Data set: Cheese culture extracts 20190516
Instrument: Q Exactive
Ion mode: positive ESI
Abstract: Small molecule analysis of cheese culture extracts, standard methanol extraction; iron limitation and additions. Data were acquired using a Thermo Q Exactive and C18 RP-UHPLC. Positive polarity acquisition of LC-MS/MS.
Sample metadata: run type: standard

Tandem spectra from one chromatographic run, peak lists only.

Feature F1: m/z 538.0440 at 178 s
[392.0041 / 13; 350.9772 / 1000; 322.9822 / 180; 304.9893 / 219; 203.9631 / 13]

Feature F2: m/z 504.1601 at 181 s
[504.1610 / 611; 403.1131 / 144; 317.0933 / 437; 315.0809 / 1000; 251.0828 / 131; 212.0687 / 272; 210.0563 / 483; 197.0721 / 209; 130.0656 / 56; 128.0141 / 276]

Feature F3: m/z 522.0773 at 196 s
[522.0792 / 78; 335.0104 / 528; 317.0006 / 39; 314.0542 / 46; 303.0384 / 247; 291.0382 / 1000; 273.0281 / 53; 243.2020 / 17; 95.9782 / 13; 60.0412 / 14]

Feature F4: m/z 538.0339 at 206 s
[466.9971 / 306; 351.9750 / 347; 350.9670 / 471; 322.9720 / 604; 308.0034 / 307; 305.9871 / 560; 304.9785 / 280; 297.9405 / 1000; 188.0742 / 288; 142.0687 / 682]

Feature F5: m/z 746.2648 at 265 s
[746.2623 / 150; 642.6274 / 41; 610.2472 / 362; 474.2336 / 1000; 430.2064 / 567; 373.1836 / 139; 338.2171 / 67; 294.1902 / 55; 258.0145 / 40; 202.0327 / 49]

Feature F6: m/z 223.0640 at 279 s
[223.0642 / 1000; 209.0119 / 58; 207.0309 / 105; 199.9969 / 268; 194.9921 / 51; 192.9778 / 21; 176.9811 / 211; 91.0576 / 101; 84.9601 / 24; 73.0471 / 25]

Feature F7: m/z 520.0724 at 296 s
[449.0347 / 102; 351.0152 / 238; 340.0439 / 139; 333.0030 / 260; 317.0272 / 981; 305.0277 / 266; 299.0164 / 707; 297.9888 / 573; 287.0186 / 239; 279.9778 / 1000]

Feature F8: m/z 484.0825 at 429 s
[484.0829 / 282; 379.0577 / 90; 367.0577 / 113; 306.0507 / 59; 279.0625 / 299; 233.0749 / 62; 224.0205 / 63; 190.0324 / 1000; 96.0810 / 55; 73.0110 / 370]

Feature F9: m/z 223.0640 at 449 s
[223.0641 / 1000; 207.0336 / 79; 199.9965 / 69; 176.9813 / 71; 91.0574 / 122]

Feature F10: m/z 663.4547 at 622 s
[607.3917 / 162; 551.3290 / 428; 542.5552 / 35; 495.2668 / 1000; 439.2043 / 704; 383.1411 / 469; 327.0789 / 279; 268.7166 / 36; 251.0487 / 36; 57.0705 / 308]
